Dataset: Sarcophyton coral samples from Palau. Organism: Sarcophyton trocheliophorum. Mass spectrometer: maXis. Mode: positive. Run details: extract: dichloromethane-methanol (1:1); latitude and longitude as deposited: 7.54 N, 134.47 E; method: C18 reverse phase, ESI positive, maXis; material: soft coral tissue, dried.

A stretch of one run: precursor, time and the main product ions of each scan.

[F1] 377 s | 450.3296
432.3185 <999> 433.3213 <304> 376.2900 <262> 434.3304 <106> 182.0361 <94> 164.0238 <79> 377.2934 <72> 126.0036 <67> 165.0082 <45> 280.2865 <42>

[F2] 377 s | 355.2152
355.2154 <999> 105.0391 <139> 145.0742 <129> 131.0593 <120> 147.0910 <110> 129.0409 <83> 157.0770 <79> 121.0728 <75> 107.0565 <71> 143.0591 <60> 117.0396 <57> 161.1083 <55> 123.0523 <52> 95.0545 <51> 119.0551 <50> 93.0388 <50> 353.1971 <49> 149.1006 <47> 123.0880 <47> 227.1610 <47> 133.0752 <46> 185.1163 <45> 171.0923 <43> 149.0707 <41> 187.1299 <41> 141.0419 <39> 313.1976 <38> 135.0892 <38> 197.1137 <37> 211.1009 <36> 159.0909 <35> 164.0528 <35> 310.3379 <35> 91.0239 <34> 291.1135 <33> 285.1476 <31>

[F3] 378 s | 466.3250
294.3031 <999> 312.3147 <251> 295.3064 <241> 466.3244 <82> 313.3182 <67> 392.2854 <59> 154.9857 <58> 448.3138 <54>

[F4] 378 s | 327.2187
327.2183 <999> 107.0552 <389> 119.0569 <377> 159.0929 <375> 105.0386 <364> 145.0756 <359> 147.0907 <325> 213.1439 <311> 171.0943 <290> 173.1098 <259> 81.0350 <251> 157.0785 <233> 121.0721 <231> 131.0585 <228> 95.0535 <222> 269.2116 <212> 93.0372 <205> 199.1306 <202> 133.0734 <196> 91.0196 <163> 161.1101 <162> 109.0720 <151> 149.1085 <147> 135.0882 <143> 325.2085 <138> 185.1097 <125> 175.1235 <116> 143.0619 <112> 187.1297 <105> 201.1425 <101> 170.0855 <100> 156.0685 <96> 108.0585 <95> 158.0825 <92> 309.2109 <89> 123.0887 <83>

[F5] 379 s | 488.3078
445.2635 <999> 176.9697 <388> 446.2662 <237> 427.2525 <76> 447.2724 <76> 365.2941 <51> 145.9733 <45> 488.3091 <45> 194.9843 <41>

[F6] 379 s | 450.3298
432.3177 <999> 433.3205 <297> 376.2908 <285> 434.3317 <174> 182.0360 <120> 165.0082 <84> 371.1783 <71> 280.2864 <64> 126.0029 <64> 108.9742 <59> 164.0240 <59> 107.9898 <54> 179.1215 <53> 358.2791 <49> 377.2905 <48>

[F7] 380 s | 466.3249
294.3030 <999> 312.3152 <240> 295.3062 <240> 464.2320 <103> 466.3251 <80> 392.2840 <59> 154.9858 <56> 313.3172 <46> 463.2387 <42>

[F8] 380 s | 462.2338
462.2339 <999> 294.3033 <432> 312.3149 <106> 426.2560 <92> 336.3159 <68> 392.2867 <33> 448.3130 <32> 288.1798 <28> 295.3051 <23> 217.0651 <22> 427.2563 <22> 154.9857 <21> 434.2378 <20> 398.2593 <19>

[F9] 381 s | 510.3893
104.0760 <999> 184.0518 <791> 510.3892 <644> 124.9717 <194> 86.0623 <137> 105.0790 <49> 185.0547 <47>

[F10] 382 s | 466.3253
294.3033 <999> 312.3153 <290> 295.3058 <247> 464.2330 <161> 466.3243 <94> 154.9857 <81> 463.2379 <73> 448.3140 <61> 313.3181 <59> 392.2849 <58>

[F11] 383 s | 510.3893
104.0763 <999> 184.0512 <841> 510.3874 <757> 124.9716 <273> 86.0625 <203> 105.0787 <88> 102.0600 <87> 185.0558 <58> 166.0409 <55> 181.0041 <54> 508.3682 <50> 454.2948 <49>

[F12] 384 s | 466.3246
294.3024 <999> 295.3068 <296> 312.3140 <173> 464.2312 <148> 154.9855 <95> 466.3196 <80> 391.2415 <61> 392.2830 <61> 313.3193 <57> 463.2382 <54> 448.3078 <49>

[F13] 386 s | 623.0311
623.0320 <999> 540.0044 <775> 477.9855 <306> 558.0163 <270> 393.9640 <144> 475.9892 <123> 455.9852 <117> 415.9680 <97> 331.9431 <95> 413.9674 <83> 620.4023 <82> 541.0044 <81> 351.9503 <72> 621.4067 <70> 457.9803 <69> 291.9260 <49> 559.0163 <43>

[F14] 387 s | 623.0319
623.0323 <999> 540.0045 <815> 477.9853 <256> 558.0161 <232> 393.9637 <169> 475.9900 <156> 455.9834 <149> 620.3992 <111> 415.9656 <103> 541.0078 <101> 621.4086 <96> 331.9443 <83> 327.2202 <71> 413.9679 <67> 351.9485 <65> 619.3975 <47> 457.9778 <42> 289.9295 <37>

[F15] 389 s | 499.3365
98.9527 <999> 172.9986 <460> 496.3286 <282> 496.8306 <231> 154.9870 <174> 497.3317 <133> 499.3396 <124> 361.1543 <51> 497.8252 <50> 99.0848 <48> 116.9639 <48> 173.1059 <43> 459.2793 <40>

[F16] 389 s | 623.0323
623.0309 <999> 540.0048 <820> 477.9850 <339> 558.0150 <241> 475.9897 <162> 455.9834 <159> 393.9644 <154> 327.2206 <121> 415.9679 <106> 413.9719 <104> 541.0079 <102> 325.2033 <92> 331.9433 <90> 323.1881 <90> 351.9513 <71> 457.9777 <60> 620.4019 <57> 289.9318 <50> 478.9831 <50> 269.9238 <49> 290.9155 <46> 621.4052 <46> 287.9365 <40>

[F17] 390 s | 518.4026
518.4027 <999> 104.0760 <435> 132.0745 <157> 105.0790 <28>

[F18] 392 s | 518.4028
518.4028 <999> 104.0759 <530> 132.0748 <147> 373.2545 <24>

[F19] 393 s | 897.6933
317.2939 <999> 93.0218 <219> 318.2972 <207> 75.0080 <60> 299.2820 <55> 395.3087 <46>

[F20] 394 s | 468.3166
336.2686 <999> 336.7703 <490> 402.2927 <429> 339.2768 <319> 402.7939 <262> 373.2549 <223> 205.1262 <148> 355.2439 <145> 468.3159 <128> 244.1349 <114> 337.2705 <106> 196.1204 <98> 253.1410 <89> 187.1140 <74> 262.1467 <64> 403.2953 <62> 374.2571 <55>

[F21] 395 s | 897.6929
317.2934 <999> 471.3261 <292> 93.0210 <201> 318.2980 <189> 75.0052 <79> 895.5706 <70> 395.3078 <65> 472.3324 <59> 225.2389 <54> 895.5012 <52> 313.2619 <50> 104.0762 <42> 299.2791 <40>

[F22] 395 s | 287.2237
107.0548 <999> 119.0566 <955> 105.0390 <854> 159.0930 <832> 133.0737 <771> 121.0722 <766> 93.0372 <658> 147.0910 <641> 145.0752 <585> 157.0767 <581> 131.0589 <574> 161.1087 <568> 149.1077 <566> 173.1097 <542> 171.0938 <517> 135.0904 <510> 81.0347 <434> 95.0537 <397> 109.0716 <379> 91.0214 <369> 143.0596 <345> 213.1448 <318> 185.1105 <301> 199.1277 <277> 269.2109 <274> 187.1263 <259> 123.0881 <258> 175.1254 <247> 160.0972 <210> 79.0190 <197> 142.0522 <194> 281.2018 <188> 287.2227 <179> 156.0699 <177> 151.0861 <176> 98.9449 <173>

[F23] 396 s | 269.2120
105.0388 <999> 119.0569 <801> 133.0740 <731> 157.0770 <661> 145.0752 <649> 159.0924 <575> 131.0582 <572> 109.0706 <531> 171.0933 <512> 143.0597 <498> 269.2127 <479> 93.0371 <477> 107.0549 <470> 91.0208 <439> 199.1284 <415> 121.0721 <391> 173.1097 <379> 147.0914 <363> 185.1113 <351> 213.1460 <339> 161.1091 <321> 95.0535 <301> 142.0519 <275> 129.0421 <268> 117.0399 <218> 79.0192 <199> 81.0350 <189> 135.0893 <174> 158.0826 <173> 187.1278 <151> 144.0658 <141> 156.0696 <131> 170.0863 <121> 155.0612 <120> 227.1627 <118> 198.1188 <117>

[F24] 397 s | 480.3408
308.3192 <999> 309.3224 <216> 326.3311 <135> 480.3417 <61> 98.9520 <57> 154.9857 <53> 98.0647 <45>

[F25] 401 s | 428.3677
428.3673 <999> 84.9942 <808> 369.2911 <216> 144.0768 <133> 267.2538 <51> 370.2950 <46> 85.9976 <45>

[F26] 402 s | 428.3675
84.9942 <999> 428.3674 <972> 369.2909 <185> 144.0759 <140> 85.9973 <52> 267.2527 <50>

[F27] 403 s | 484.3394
484.3388 <999> 360.3141 <344> 409.2908 <187> 410.2974 <129> 146.9826 <118> 361.3166 <93> 411.3028 <40> 136.0466 <38> 276.2162 <19> 220.1475 <18> 150.0641 <15>

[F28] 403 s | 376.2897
330.2816 <999> 294.3027 <423> 332.2792 <269> 331.2847 <178> 295.3062 <66> 84.0462 <42>

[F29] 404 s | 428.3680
428.3680 <999> 84.9940 <798> 369.2909 <205> 144.0761 <123> 370.2954 <47> 267.2524 <36>

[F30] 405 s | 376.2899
330.2817 <999> 294.3032 <451> 332.2805 <311> 331.2857 <197> 295.3065 <79> 84.0470 <45>

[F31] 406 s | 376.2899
330.2814 <999> 294.3032 <470> 332.2794 <288> 331.2841 <162> 179.1208 <107> 295.3052 <65> 123.0517 <55>

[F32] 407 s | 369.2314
369.2308 <999> 107.0546 <112> 309.2071 <97> 149.1072 <92> 133.0744 <77> 121.0721 <76> 145.0751 <62> 159.0935 <56> 93.0366 <52> 105.0382 <52> 135.0900 <49> 119.0556 <48> 157.0773 <44> 147.0905 <40> 95.0530 <38> 81.0343 <37> 109.0703 <36> 123.0888 <34> 171.0938 <33> 173.1100 <30> 91.0212 <29> 143.0611 <28> 131.0579 <23> 161.1089 <23> 310.2110 <21> 117.0412 <17> 201.1421 <17> 213.1446 <15> 186.1181 <14> 311.2227 <14> 137.1048 <14> 185.1118 <13> 122.0732 <12> 175.1257 <12> 106.0433 <12> 189.1446 <11>

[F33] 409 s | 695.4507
359.2102 <999> 343.2144 <922> 344.3424 <609> 357.1935 <512> 375.2064 <474> 317.1613 <460> 695.4509 <400> 635.3932 <385> 341.1979 <350> 315.1446 <329> 693.4305 <327> 360.2124 <294> 301.1645 <242> 343.1787 <235> 358.2018 <230> 344.2174 <223> 342.2046 <218> 333.1530 <196> 655.2036 <180> 391.2024 <170> 327.1829 <169> 299.1520 <150> 373.1853 <141> 636.3992 <134> 355.1805 <124> 361.2274 <123> 315.1784 <117> 345.1927 <114> 177.0678 <112> 345.3477 <112> 203.0844 <111> 327.2206 <110> 637.4109 <110> 656.2099 <107> 217.1010 <103> 376.2107 <101>

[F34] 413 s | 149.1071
91.0211 <999> 105.0390 <498> 117.0405 <382> 119.0565 <373> 93.0370 <366> 79.0193 <314> 107.0548 <238> 115.0243 <214> 77.0028 <204> 103.0232 <172> 121.0710 <116> 81.0355 <102> 147.0910 <101> 92.0257 <94> 104.0307 <92> 105.0144 <92> 131.0564 <85> 106.0419 <83> 132.0645 <82> 120.0593 <72> 95.0168 <66> 118.0445 <63> 149.1075 <62> 116.0301 <61> 108.0602 <53> 78.0072 <51> 95.0530 <51> 145.0748 <49>

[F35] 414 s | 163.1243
119.0563 <999> 91.0210 <972> 105.0386 <944> 131.0574 <561> 107.0544 <434> 117.0404 <410> 79.0185 <352> 93.0379 <321> 133.0745 <314> 115.0241 <228> 103.0237 <214> 120.0595 <200> 104.0305 <162> 121.0718 <151> 132.0618 <151> 161.1084 <133> 77.0019 <132> 105.0135 <124> 146.0826 <106> 106.0448 <98> 116.0315 <95> 92.0254 <93> 134.0783 <91> 163.1262 <87> 118.0446 <83> 95.0172 <75> 135.0900 <67> 119.0313 <63> 144.0674 <63> 81.0354 <60> 130.0499 <55> 145.0748 <49> 65.0003 <45> 129.0422 <44> 128.0339 <42>

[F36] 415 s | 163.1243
91.0208 <999> 105.0392 <842> 119.0561 <719> 131.0576 <472> 107.0545 <366> 93.0375 <305> 133.0739 <257> 103.0224 <254> 115.0241 <215> 117.0406 <196> 79.0189 <183> 77.0035 <158> 92.0257 <150> 106.0434 <134> 121.0729 <134> 120.0607 <106> 161.1070 <98> 95.0527 <93> 81.0348 <88> 104.0312 <76> 163.1242 <73> 129.0403 <71> 146.0856 <62> 95.0135 <60> 105.0157 <54> 64.9993 <50> 135.0897 <48> 119.0323 <42> 80.0241 <41>

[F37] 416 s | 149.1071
91.0206 <999> 105.0388 <717> 93.0368 <462> 79.0199 <393> 117.0405 <322> 107.0545 <317> 115.0246 <279> 119.0572 <252> 77.0032 <242> 103.0245 <190> 81.0351 <167> 105.0142 <152> 121.0728 <138> 149.1079 <134> 92.0249 <117> 106.0420 <108> 118.0439 <107> 147.0911 <100> 95.0169 <96> 120.0600 <96> 95.0520 <75> 80.9981 <59> 104.0284 <59> 131.0534 <59> 94.0401 <56> 78.0089 <51> 108.0585 <51> 109.0342 <44>

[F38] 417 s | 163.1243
91.0210 <999> 105.0391 <753> 119.0559 <696> 107.0553 <586> 93.0370 <513> 131.0575 <500> 117.0406 <344> 133.0741 <283> 103.0235 <277> 79.0193 <245> 115.0242 <243> 121.0728 <173> 120.0619 <168> 77.0032 <166> 106.0439 <164> 161.1103 <147> 104.0295 <136> 163.1215 <123> 92.0240 <117> 132.0630 <110> 95.0537 <105> 129.0409 <99> 106.0203 <92> 105.0161 <79> 146.0784 <79> 130.0482 <75> 108.0578 <61> 123.0518 <59> 67.0189 <56> 116.0275 <56> 134.0779 <51> 119.0351 <49> 81.0358 <43>

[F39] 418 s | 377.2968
179.1213 <999> 377.2971 <379> 123.0518 <163> 180.1251 <122> 321.2321 <95> 109.0345 <55>

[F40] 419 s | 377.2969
377.2968 <999> 123.0521 <851> 321.2313 <669> 179.1213 <408> 322.2355 <129> 359.2855 <96> 137.0690 <82> 109.0341 <81> 303.2215 <77> 124.0560 <68> 135.0535 <62> 121.0726 <52> 95.0527 <51> 180.1248 <47> 107.0548 <42> 135.0897 <38> 335.2482 <37> 161.1090 <36> 261.2057 <34> 133.0739 <34> 147.0913 <34>
